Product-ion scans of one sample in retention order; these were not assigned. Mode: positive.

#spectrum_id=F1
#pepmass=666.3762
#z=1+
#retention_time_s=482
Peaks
147.1173 [4.1]
213.1654 [3.4]
215.1447 [5.3]
223.0541 [17.3]
241.0674 [3.0]
271.2089 [12.4]
279.1174 [21.7]
311.3008 [3.3]
335.1788 [7.8]
377.0904 [4.0]
433.1581 [26.4]
453.1275 [23.1]
509.1899 [50.0]
565.2549 [5.1]
621.3160 [100.0]
END

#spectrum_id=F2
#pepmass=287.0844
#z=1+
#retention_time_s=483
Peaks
97.0060 [4.1]
98.9852 [3.1]
125.0011 [4.5]
160.9781 [5.8]
177.0694 [100.0]
224.9681 [5.3]
244.2660 [11.7]
245.2692 [3.2]
269.1925 [3.8]
287.0840 [45.2]
END

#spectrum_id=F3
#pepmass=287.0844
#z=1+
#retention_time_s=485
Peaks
177.0544 [100.0]
187.1278 [5.4]
199.1949 [4.3]
211.2048 [3.2]
217.1621 [13.3]
225.0269 [10.1]
226.1820 [3.2]
227.1107 [17.3]
231.1967 [3.6]
241.1980 [7.5]
245.2722 [24.6]
251.2716 [3.9]
255.2516 [5.3]
256.0427 [3.4]
259.2704 [8.3]
268.2199 [12.3]
269.1725 [87.0]
279.0277 [6.9]
END

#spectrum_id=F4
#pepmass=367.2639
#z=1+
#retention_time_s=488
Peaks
167.1486 [4.6]
170.1447 [7.5]
175.1663 [5.7]
203.1910 [4.3]
223.0630 [6.6]
291.1039 [7.8]
293.2397 [5.1]
295.2001 [8.4]
303.3080 [4.6]
307.3787 [48.0]
308.9518 [100.0]
310.0014 [4.2]
321.3521 [7.7]
322.3365 [21.0]
326.3200 [6.8]
332.2652 [9.3]
335.1959 [37.9]
337.3617 [3.9]
340.0124 [37.3]
349.2196 [80.2]
350.3464 [26.3]
358.2800 [3.9]
END

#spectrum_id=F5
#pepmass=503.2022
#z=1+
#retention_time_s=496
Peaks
315.0424 [17.1]
369.1865 [4.0]
391.0745 [4.9]
447.1380 [100.0]
503.2006 [75.5]
END

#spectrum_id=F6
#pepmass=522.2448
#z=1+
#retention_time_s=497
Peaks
98.9320 [0.7]
113.0062 [0.8]
134.1189 [1.9]
170.0575 [1.7]
219.1761 [3.7]
282.8520 [0.6]
285.1604 [0.8]
303.1691 [16.2]
304.1760 [1.9]
451.1696 [3.8]
462.9098 [0.8]
522.2434 [100.0]
END

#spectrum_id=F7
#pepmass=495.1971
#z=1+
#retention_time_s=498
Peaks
127.0168 [10.2]
179.0486 [11.3]
181.0279 [26.1]
195.0437 [8.7]
209.0596 [7.6]
227.0491 [4.4]
283.1123 [17.2]
313.1231 [46.0]
339.1755 [3.6]
369.1866 [89.7]
383.0692 [5.9]
439.1329 [100.0]
495.1957 [92.0]
END

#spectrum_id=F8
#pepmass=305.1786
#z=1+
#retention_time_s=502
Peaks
89.1221 [8.2]
151.2001 [66.7]
195.1262 [5.9]
199.1782 [8.3]
203.2396 [7.7]
207.2076 [7.0]
217.2003 [7.8]
219.1111 [6.0]
221.1487 [11.0]
231.1875 [10.1]
233.1787 [9.1]
243.2794 [18.7]
245.1600 [25.4]
247.1750 [11.9]
249.2274 [29.2]
259.2726 [18.6]
261.1964 [6.0]
269.2165 [10.2]
273.2555 [20.8]
277.2071 [37.9]
287.2104 [100.0]
288.2360 [28.9]
END

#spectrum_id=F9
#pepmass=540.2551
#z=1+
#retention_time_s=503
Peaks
181.0278 [3.0]
283.1124 [3.2]
313.1230 [8.7]
369.1866 [27.2]
439.1329 [46.3]
495.1957 [100.0]
END

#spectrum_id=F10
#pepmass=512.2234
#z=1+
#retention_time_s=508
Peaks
142.1490 [4.5]
247.2933 [4.5]
295.2645 [4.7]
407.4076 [6.1]
413.3307 [5.8]
437.4323 [4.0]
449.4997 [17.7]
452.4496 [19.2]
454.4997 [24.0]
467.5413 [4.2]
468.7671 [4.8]
470.3694 [5.5]
475.2185 [4.3]
476.1493 [15.4]
477.4948 [7.1]
482.5714 [5.0]
492.4474 [4.4]
493.5790 [13.3]
494.2296 [52.5]
495.4390 [100.0]
503.4406 [4.0]
504.3631 [4.7]
END

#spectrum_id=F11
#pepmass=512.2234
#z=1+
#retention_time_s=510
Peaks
294.0680 [7.4]
327.2009 [8.8]
341.0795 [8.2]
344.1350 [8.7]
368.4069 [7.8]
386.4137 [7.8]
423.3867 [9.3]
427.5082 [17.0]
431.2472 [16.3]
434.2593 [11.7]
449.3434 [16.3]
452.4391 [9.2]
454.4676 [8.8]
456.3676 [8.0]
467.3637 [23.5]
471.3839 [8.4]
477.5821 [7.6]
480.4347 [7.6]
494.2297 [54.0]
495.2874 [100.0]
502.8080 [13.5]
503.7499 [8.2]
END

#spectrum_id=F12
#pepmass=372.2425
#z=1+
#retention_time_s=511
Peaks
111.1525 [6.8]
129.1422 [6.3]
187.0924 [5.1]
241.2482 [10.5]
242.1126 [11.7]
259.2715 [6.7]
260.2531 [27.8]
271.2064 [12.4]
291.3583 [6.8]
295.0829 [7.0]
309.1581 [17.0]
323.2742 [11.4]
327.1573 [70.1]
328.0855 [6.1]
330.1592 [7.5]
336.3427 [10.6]
337.2424 [7.7]
354.3028 [44.1]
355.2021 [35.0]
356.0870 [100.0]
356.9498 [8.6]
364.0323 [7.2]
END

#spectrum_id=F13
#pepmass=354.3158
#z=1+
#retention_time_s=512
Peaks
103.0765 [100.0]
115.0416 [4.0]
163.1341 [4.6]
239.1866 [3.1]
285.0128 [35.0]
330.9248 [9.9]
END

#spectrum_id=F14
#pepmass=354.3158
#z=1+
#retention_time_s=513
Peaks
103.0417 [100.0]
152.1625 [3.8]
175.1195 [46.2]
195.2052 [3.3]
221.1369 [3.3]
231.1879 [3.6]
263.2585 [5.5]
266.1402 [5.2]
266.9794 [28.4]
277.2773 [4.6]
291.1781 [10.1]
292.3019 [3.7]
294.1611 [3.1]
298.1469 [7.4]
308.1276 [4.3]
309.2703 [57.3]
322.1395 [11.9]
323.2701 [7.6]
326.3331 [5.2]
336.2127 [27.1]
337.2130 [45.2]
END

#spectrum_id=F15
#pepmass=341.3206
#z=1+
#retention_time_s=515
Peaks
109.1021 [27.4]
239.0944 [24.1]
275.0060 [17.7]
324.9886 [100.0]
325.9904 [31.6]
341.3214 [97.7]
END

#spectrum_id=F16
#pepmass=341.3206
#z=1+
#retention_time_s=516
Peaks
238.8163 [3.7]
267.1415 [4.6]
269.2505 [3.6]
278.2966 [100.0]
281.0881 [7.3]
285.3259 [8.0]
293.3203 [3.0]
295.3683 [11.7]
305.2939 [3.7]
309.1808 [3.6]
313.2685 [5.2]
323.3493 [52.7]
324.2688 [6.6]
325.1835 [7.2]
END

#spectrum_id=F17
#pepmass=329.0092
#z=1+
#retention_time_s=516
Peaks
98.9854 [100.0]
174.9943 [14.6]
176.9912 [7.5]
187.1140 [7.8]
268.2665 [12.4]
END

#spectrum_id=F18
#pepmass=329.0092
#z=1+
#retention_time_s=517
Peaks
174.9821 [12.4]
177.0186 [6.0]
187.0627 [13.0]
250.9632 [66.1]
252.0144 [3.3]
252.9508 [100.0]
268.2656 [13.7]
269.2219 [8.1]
283.0517 [4.1]
311.3114 [9.3]
312.2400 [6.9]
END

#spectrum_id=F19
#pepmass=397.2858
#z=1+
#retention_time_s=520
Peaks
201.1633 [12.8]
223.0625 [16.7]
231.1490 [9.9]
233.0918 [10.4]
239.3043 [15.1]
243.2223 [12.2]
265.1534 [16.2]
271.2954 [13.3]
297.3074 [11.5]
305.2964 [11.7]
309.3187 [18.9]
321.3092 [12.0]
325.3045 [32.8]
337.2636 [24.4]
351.2573 [11.8]
352.4048 [10.1]
361.2991 [24.9]
365.3074 [23.8]
366.9218 [15.6]
369.2393 [9.6]
379.1714 [100.0]
380.3555 [58.9]
END

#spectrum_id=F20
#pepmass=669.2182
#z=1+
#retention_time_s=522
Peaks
337.7763 [20.6]
340.0348 [11.7]
433.2470 [8.3]
463.1998 [12.3]
467.3520 [30.9]
504.4021 [16.1]
517.5322 [6.1]
583.2853 [16.8]
584.4020 [10.4]
597.5480 [9.5]
608.2292 [13.9]
611.1340 [9.3]
622.4732 [16.0]
623.4426 [18.2]
624.4390 [78.5]
625.3669 [8.8]
650.7307 [68.6]
651.6713 [100.0]
652.3002 [18.1]
654.1429 [30.0]
660.2635 [6.8]
667.3971 [14.9]
END

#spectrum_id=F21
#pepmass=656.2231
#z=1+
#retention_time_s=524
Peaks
611.2112 [100.0]
612.2129 [3.1]
624.1725 [3.3]
638.3221 [12.8]
639.4358 [13.4]
END

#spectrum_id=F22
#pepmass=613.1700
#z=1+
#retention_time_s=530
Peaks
147.1183 [4.3]
148.1217 [2.5]
163.0173 [1.9]
423.0042 [14.1]
424.0077 [20.8]
425.0094 [34.3]
501.0435 [4.0]
556.1043 [11.5]
557.1056 [49.7]
613.1691 [100.0]
END

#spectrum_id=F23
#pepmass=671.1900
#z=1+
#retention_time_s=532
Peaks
423.0048 [11.7]
499.0376 [4.6]
555.1003 [55.6]
611.1631 [100.0]
612.1695 [5.5]
END

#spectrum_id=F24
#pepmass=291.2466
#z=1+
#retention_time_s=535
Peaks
149.0854 [6.9]
151.0386 [7.0]
167.0957 [3.4]
175.1791 [5.7]
177.1958 [3.7]
179.1942 [4.1]
203.2475 [7.8]
213.1121 [6.1]
217.1496 [3.4]
221.1616 [5.0]
231.2321 [13.3]
232.1653 [4.7]
233.1903 [7.0]
245.2126 [13.8]
247.3097 [4.9]
249.1041 [8.6]
249.9081 [3.7]
259.3038 [57.9]
261.0388 [4.0]
263.2560 [6.5]
273.2078 [100.0]
274.2854 [31.2]
END

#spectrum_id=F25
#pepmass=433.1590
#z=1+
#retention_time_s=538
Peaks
215.0513 [13.0]
222.9485 [10.0]
244.9747 [16.1]
271.2426 [3.0]
279.1205 [31.4]
318.8753 [4.2]
320.9256 [58.1]
322.8399 [16.9]
335.1534 [7.9]
377.0832 [100.0]
378.1346 [3.3]
388.2145 [7.6]
415.3682 [6.0]
416.2669 [6.1]
END

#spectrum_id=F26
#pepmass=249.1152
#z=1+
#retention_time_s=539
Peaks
120.9713 [7.0]
124.1659 [3.4]
133.1236 [3.4]
149.0922 [3.4]
161.1057 [17.3]
165.1508 [4.2]
167.0797 [3.5]
173.8666 [4.1]
175.0356 [6.4]
176.1024 [6.7]
177.1527 [10.0]
189.2420 [15.3]
193.1699 [25.4]
205.1781 [9.2]
206.2153 [4.1]
207.1493 [10.4]
217.0672 [93.6]
221.1693 [29.0]
230.1206 [3.8]
231.1689 [100.0]
232.2159 [14.6]
END

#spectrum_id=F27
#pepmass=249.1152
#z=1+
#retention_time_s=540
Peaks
124.0552 [5.3]
134.9473 [4.6]
136.9962 [8.1]
149.0913 [9.1]
151.0742 [5.6]
159.1083 [4.3]
161.1152 [5.1]
175.0288 [4.3]
177.1613 [5.7]
189.1224 [9.7]
191.2160 [8.4]
193.0755 [33.6]
203.2393 [11.9]
203.9454 [4.7]
205.0905 [9.2]
207.1459 [11.3]
213.1414 [6.4]
217.0440 [100.0]
218.1190 [4.7]
221.1390 [8.3]
231.1030 [69.0]
231.8622 [11.8]
END

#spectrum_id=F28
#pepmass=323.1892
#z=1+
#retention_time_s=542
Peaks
195.1768 [3.6]
197.1449 [3.4]
207.1100 [6.2]
219.1203 [3.5]
239.0865 [54.1]
249.1672 [10.9]
259.2521 [3.0]
263.1072 [8.5]
266.2979 [4.5]
267.0783 [47.4]
277.2396 [11.7]
278.1881 [43.6]
279.0905 [4.0]
281.1622 [3.9]
287.2546 [8.1]
290.2715 [4.6]
291.1154 [100.0]
295.3036 [4.4]
305.1581 [90.1]
306.1530 [16.0]
314.0195 [3.5]
END

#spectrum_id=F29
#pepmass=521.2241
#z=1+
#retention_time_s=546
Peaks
194.1326 [10.9]
369.2135 [18.3]
387.4686 [16.8]
392.4156 [14.9]
411.1490 [17.4]
427.2310 [10.6]
449.2987 [31.7]
457.6791 [18.9]
463.4599 [51.1]
465.2619 [100.0]
466.1775 [12.1]
467.3986 [16.9]
476.3376 [34.0]
477.7953 [12.9]
498.3235 [15.9]
498.9658 [15.7]
502.7630 [67.7]
503.3709 [96.3]
504.3129 [95.8]
511.4530 [43.9]
512.2134 [10.9]
516.7731 [17.3]
END

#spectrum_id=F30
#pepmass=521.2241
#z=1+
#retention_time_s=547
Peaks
156.9901 [5.2]
285.1222 [5.2]
293.2229 [9.9]
369.1549 [30.3]
429.2976 [7.2]
445.3869 [5.6]
449.3495 [32.8]
463.4534 [28.1]
465.2916 [36.5]
466.2994 [9.2]
467.3576 [14.1]
473.0839 [5.5]
474.4205 [5.0]
476.4727 [11.8]
490.3268 [7.7]
491.4401 [6.1]
502.4566 [15.1]
503.2592 [100.0]
504.2867 [46.8]
505.0890 [9.9]
512.2266 [11.7]
512.8766 [12.3]
END

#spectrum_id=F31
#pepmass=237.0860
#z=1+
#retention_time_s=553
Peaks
111.0454 [12.5]
111.0817 [4.5]
116.9693 [100.0]
125.0248 [3.5]
134.9800 [10.9]
139.0406 [3.4]
153.0563 [16.2]
163.0408 [4.1]
181.0516 [40.4]
191.1088 [15.2]
195.0383 [47.6]
195.1028 [3.3]
209.1196 [35.1]
219.1039 [9.8]
END

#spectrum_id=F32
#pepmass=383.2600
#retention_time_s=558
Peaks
243.1723 [3.7]
253.2131 [4.3]
278.1602 [100.0]
311.2914 [3.7]
323.2841 [5.3]
327.1728 [6.4]
351.2257 [7.3]
365.2433 [43.3]
366.1774 [10.7]
END

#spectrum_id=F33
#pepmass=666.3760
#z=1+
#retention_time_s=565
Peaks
271.2090 [7.0]
279.1171 [7.2]
335.1806 [9.6]
433.1586 [4.6]
453.1286 [6.7]
509.1905 [34.4]
565.2559 [17.3]
621.3165 [100.0]
END

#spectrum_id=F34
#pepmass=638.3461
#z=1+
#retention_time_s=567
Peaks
142.9702 [3.3]
159.9936 [3.2]
251.2241 [3.3]
369.1876 [7.4]
393.0895 [8.7]
394.0929 [5.1]
525.1871 [5.1]
526.1884 [26.3]
528.4893 [3.0]
561.2101 [5.3]
581.2484 [13.8]
582.2522 [100.0]
END

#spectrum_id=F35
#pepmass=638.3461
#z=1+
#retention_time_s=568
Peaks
311.3250 [4.1]
526.2191 [4.8]
537.2303 [4.8]
581.3240 [19.1]
582.2745 [100.0]
592.6313 [4.4]
593.2796 [19.6]
620.3544 [10.0]
621.3260 [31.9]
END

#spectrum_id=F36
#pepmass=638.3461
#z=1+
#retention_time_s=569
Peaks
581.2641 [15.4]
582.2797 [100.0]
583.2504 [6.4]
593.3784 [13.6]
620.4398 [4.0]
621.3657 [14.0]
END

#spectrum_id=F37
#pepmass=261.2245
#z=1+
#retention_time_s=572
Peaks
121.0994 [5.4]
135.0865 [8.3]
145.0845 [4.3]
147.0782 [4.3]
149.0836 [10.9]
153.0784 [3.5]
159.0812 [3.7]
161.1209 [5.4]
163.1242 [17.1]
173.1015 [5.7]
177.1157 [8.6]
187.1254 [6.5]
233.2561 [5.8]
243.2074 [100.0]
END

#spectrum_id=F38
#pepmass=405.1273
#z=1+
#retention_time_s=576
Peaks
349.0166 [100.0]
373.2930 [3.5]
387.2378 [16.0]
388.3258 [4.5]
END

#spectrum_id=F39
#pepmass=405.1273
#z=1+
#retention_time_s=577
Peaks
255.0414 [3.5]
321.1740 [3.9]
345.3103 [4.2]
349.1253 [100.0]
359.3037 [4.0]
387.1624 [30.6]
388.2388 [3.4]
END

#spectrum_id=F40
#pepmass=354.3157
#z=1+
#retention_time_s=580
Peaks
103.1429 [100.0]
147.1679 [4.5]
162.0995 [5.3]
171.1406 [3.7]
175.1118 [62.3]
209.1669 [16.5]
239.1632 [6.0]
252.2632 [5.8]
253.8719 [9.9]
267.0199 [18.9]
268.9814 [5.7]
281.1589 [5.0]
282.9757 [7.9]
295.1648 [9.8]
298.2030 [4.7]
309.2558 [54.6]
311.3491 [4.2]
319.1262 [9.8]
322.3061 [3.4]
336.3915 [45.5]
337.2303 [38.0]
END

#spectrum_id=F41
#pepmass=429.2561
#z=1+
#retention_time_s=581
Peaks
98.9854 [100.0]
149.0465 [19.7]
167.0571 [6.5]
193.1246 [3.5]
208.9556 [32.8]
219.1404 [59.9]
318.9248 [4.7]
341.0214 [25.4]
359.0325 [61.9]
END

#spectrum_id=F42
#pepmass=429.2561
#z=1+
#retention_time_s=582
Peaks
208.9746 [9.0]
211.2517 [3.1]
219.1066 [59.8]
319.0138 [100.0]
319.9776 [4.7]
341.0938 [90.9]
342.0348 [3.8]
355.2883 [5.9]
359.0811 [4.0]
410.6732 [3.3]
411.3636 [15.9]
412.2831 [8.7]
420.1401 [8.5]
END

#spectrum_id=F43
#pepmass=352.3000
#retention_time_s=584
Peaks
215.0824 [7.7]
269.1223 [4.9]
269.9612 [4.7]
271.2328 [5.3]
279.2489 [10.4]
282.2092 [11.4]
289.2811 [12.7]
291.2593 [4.8]
292.2171 [11.7]
293.1611 [16.8]
296.3223 [7.4]
307.3519 [30.8]
316.3373 [11.0]
317.1163 [9.5]
320.2550 [8.3]
324.2263 [18.4]
326.9026 [16.1]
334.2835 [85.5]
335.2035 [100.0]
336.0718 [6.2]
343.3511 [5.9]
344.8600 [8.9]
END

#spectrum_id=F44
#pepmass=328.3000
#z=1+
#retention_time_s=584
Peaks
98.9853 [100.0]
104.9450 [15.0]
195.0391 [19.2]
END

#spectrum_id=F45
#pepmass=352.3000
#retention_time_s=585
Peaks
111.1051 [5.9]
169.1785 [5.9]
171.0705 [5.0]
209.2672 [8.5]
246.1487 [11.4]
255.1799 [8.0]
271.1530 [7.7]
289.1635 [7.0]
292.2138 [16.1]
293.0878 [12.2]
294.3485 [10.8]
296.3480 [11.7]
297.1823 [7.5]
306.3640 [25.1]
307.1742 [27.5]
316.2375 [20.0]
317.3595 [19.7]
320.2654 [17.2]
321.2303 [5.6]
334.2719 [42.3]
335.2801 [100.0]
344.0088 [9.3]
END

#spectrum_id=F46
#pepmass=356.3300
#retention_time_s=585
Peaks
100.9275 [11.3]
153.8601 [10.3]
256.2925 [12.7]
285.0122 [40.1]
286.0133 [100.0]
287.0109 [34.2]
END

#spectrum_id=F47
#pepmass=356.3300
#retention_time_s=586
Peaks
229.1873 [14.9]
245.2005 [10.9]
256.1854 [10.5]
267.0416 [26.0]
268.0272 [24.9]
269.1641 [25.8]
270.1500 [17.2]
278.3060 [12.8]
290.3099 [10.9]
296.3301 [25.9]
297.2834 [20.2]
300.2425 [16.2]
310.3349 [16.1]
311.3218 [87.5]
312.6842 [12.4]
321.1618 [26.8]
323.3750 [11.1]
324.2235 [33.3]
326.2315 [18.8]
338.3856 [100.0]
339.3520 [78.1]
348.0841 [15.8]
END

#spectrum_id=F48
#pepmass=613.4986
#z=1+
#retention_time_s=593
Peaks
318.2116 [100.0]
355.0827 [4.7]
356.1242 [21.3]
357.1420 [27.6]
358.1141 [41.9]
359.0225 [7.3]
484.9622 [6.2]
514.2704 [19.7]
540.6307 [4.7]
543.2582 [4.9]
556.0336 [9.1]
557.1435 [41.7]
558.1719 [16.1]
567.0361 [6.3]
568.9028 [6.4]
570.4365 [5.0]
577.5025 [9.0]
588.9242 [5.4]
593.9084 [6.7]
595.2396 [28.7]
596.3207 [24.0]
597.2349 [8.5]
END

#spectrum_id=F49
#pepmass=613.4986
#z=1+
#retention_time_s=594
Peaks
221.0729 [5.9]
318.2924 [100.0]
355.2945 [21.9]
356.1388 [30.9]
357.0665 [35.7]
358.1501 [28.2]
359.1331 [13.4]
366.3658 [6.7]
397.2990 [5.6]
465.8625 [5.0]
532.5103 [5.3]
553.2928 [6.3]
554.2883 [5.3]
555.8731 [7.5]
557.1816 [41.8]
577.4974 [10.2]
579.7671 [15.8]
582.8965 [5.2]
595.1678 [19.8]
596.0718 [11.0]
597.2931 [5.7]
600.0134 [5.3]
END

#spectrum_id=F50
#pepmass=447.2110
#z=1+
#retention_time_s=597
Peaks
165.0330 [7.1]
241.0650 [3.0]
297.1284 [5.3]
353.1913 [41.1]
391.1475 [21.5]
447.2108 [100.0]
END

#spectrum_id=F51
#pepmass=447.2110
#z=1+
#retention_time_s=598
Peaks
297.0981 [3.3]
353.1944 [67.1]
391.1447 [100.0]
447.2101 [10.7]
END

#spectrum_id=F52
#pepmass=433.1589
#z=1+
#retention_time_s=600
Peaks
91.0553 [3.3]
98.9853 [37.4]
117.0112 [4.3]
133.1024 [2.6]
147.0219 [3.2]
147.1184 [44.8]
151.0170 [4.0]
159.0224 [2.0]
159.0823 [2.6]
161.1342 [5.1]
163.0173 [4.6]
181.0279 [1.9]
189.1656 [3.4]
210.9525 [2.8]
215.1453 [5.1]
223.0541 [9.2]
226.9891 [2.6]
245.0000 [58.4]
279.1170 [4.4]
321.0318 [19.3]
377.0954 [24.6]
433.1584 [100.0]
END

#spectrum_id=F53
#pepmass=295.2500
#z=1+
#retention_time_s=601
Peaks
99.0818 [13.1]
100.0849 [7.6]
141.0017 [8.0]
162.1378 [4.8]
180.1477 [5.2]
196.1721 [4.6]
197.1748 [4.8]
240.2568 [2.9]
242.2005 [7.0]
260.2110 [19.7]
262.2858 [3.4]
277.2371 [7.5]
278.2229 [25.8]
295.2498 [100.0]
END

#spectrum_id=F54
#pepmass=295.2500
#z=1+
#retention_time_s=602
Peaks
156.1344 [4.3]
175.1365 [3.1]
179.1412 [3.4]
180.1445 [4.8]
196.1968 [13.9]
197.1534 [19.1]
241.1798 [3.3]
242.2131 [13.7]
259.2344 [18.3]
260.2224 [57.3]
276.2920 [15.5]
277.2591 [100.0]
278.2356 [80.7]
END

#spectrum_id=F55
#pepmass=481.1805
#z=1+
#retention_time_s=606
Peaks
387.1592 [3.7]
395.0972 [23.1]
425.1014 [64.8]
451.1195 [100.0]
END

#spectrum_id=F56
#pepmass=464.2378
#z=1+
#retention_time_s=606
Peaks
210.9609 [4.8]
212.0327 [4.4]
229.0525 [4.1]
258.1174 [17.7]
258.9960 [4.2]
378.1653 [4.7]
379.0709 [5.6]
401.2560 [4.2]
407.9008 [25.1]
409.0135 [24.0]
410.4431 [7.5]
417.0605 [13.2]
419.3687 [28.2]
429.4227 [7.4]
433.1580 [19.7]
435.1342 [100.0]
436.6839 [4.5]
446.1443 [25.1]
447.1861 [65.6]
453.0117 [5.6]
454.8416 [4.2]
455.7543 [10.9]
END

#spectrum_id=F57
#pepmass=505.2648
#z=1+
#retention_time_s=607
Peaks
108.0454 [7.3]
165.0327 [4.7]
353.1909 [30.5]
391.1469 [15.8]
447.2104 [100.0]
487.3197 [4.6]
END

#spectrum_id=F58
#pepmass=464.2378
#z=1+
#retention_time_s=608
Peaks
195.1100 [7.5]
227.1761 [6.2]
229.0794 [12.1]
258.1323 [31.9]
313.2767 [11.2]
334.2629 [6.6]
377.3518 [6.4]
395.4839 [7.3]
401.3785 [8.8]
407.1108 [27.0]
408.2905 [69.5]
409.2790 [12.8]
417.3582 [13.2]
419.4491 [77.2]
420.9050 [7.1]
429.4636 [9.6]
432.1869 [8.6]
433.1819 [23.3]
435.1671 [100.0]
436.1545 [23.1]
446.4377 [27.0]
447.2076 [65.4]
END

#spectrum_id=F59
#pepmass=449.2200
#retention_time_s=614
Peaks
95.0265 [2.4]
165.0330 [24.6]
166.0362 [10.5]
167.0373 [4.8]
241.0652 [5.8]
242.0683 [6.7]
243.0708 [2.6]
297.1284 [6.2]
298.1317 [12.2]
299.1343 [7.5]
353.1912 [14.2]
354.1948 [71.2]
355.1973 [54.4]
391.1477 [5.9]
392.1511 [32.8]
393.1532 [23.2]
449.2171 [100.0]
END

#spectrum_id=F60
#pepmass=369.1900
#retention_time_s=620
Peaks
175.0172 [3.1]
257.0601 [10.1]
313.1232 [100.0]
327.0815 [10.1]
369.1866 [11.6]
END

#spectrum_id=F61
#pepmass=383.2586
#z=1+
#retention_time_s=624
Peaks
140.9213 [7.9]
183.1390 [8.1]
195.1388 [11.5]
196.2271 [6.3]
267.1883 [11.0]
291.8898 [15.3]
295.1354 [11.1]
296.2487 [42.2]
309.2715 [20.5]
312.2007 [7.5]
323.1880 [27.9]
327.1882 [44.4]
337.3519 [14.7]
339.2874 [9.6]
341.1609 [8.8]
347.0585 [25.1]
350.1018 [8.3]
351.1888 [55.2]
352.1352 [14.4]
355.2137 [18.3]
365.2683 [100.0]
366.3170 [28.0]
END

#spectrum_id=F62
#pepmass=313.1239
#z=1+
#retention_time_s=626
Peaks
83.0461 [53.4]
174.9289 [27.3]
227.0049 [8.7]
257.0533 [100.0]
295.1773 [6.1]
296.2703 [5.6]
END

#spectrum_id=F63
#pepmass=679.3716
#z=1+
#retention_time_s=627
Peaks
184.1633 [8.7]
210.9692 [5.5]
317.1102 [4.7]
346.2927 [9.2]
380.2190 [6.0]
382.4440 [5.3]
481.2488 [3.9]
485.5939 [4.0]
496.5271 [7.5]
520.3121 [14.5]
581.3547 [6.4]
599.2640 [4.7]
621.1830 [3.7]
623.4451 [5.6]
626.5419 [7.0]
633.3149 [11.6]
636.1094 [5.3]
660.5191 [19.3]
661.3469 [41.3]
662.4431 [100.0]
663.3973 [3.8]
672.0588 [4.4]
END

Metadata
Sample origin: Mus musculus
Instrument: LTQ Orbitrap Velos
Preparation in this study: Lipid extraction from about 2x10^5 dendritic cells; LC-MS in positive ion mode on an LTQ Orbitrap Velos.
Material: dendritic cells
Method: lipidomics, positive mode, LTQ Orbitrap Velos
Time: 8 h
Treatment: mock inoculum
Project: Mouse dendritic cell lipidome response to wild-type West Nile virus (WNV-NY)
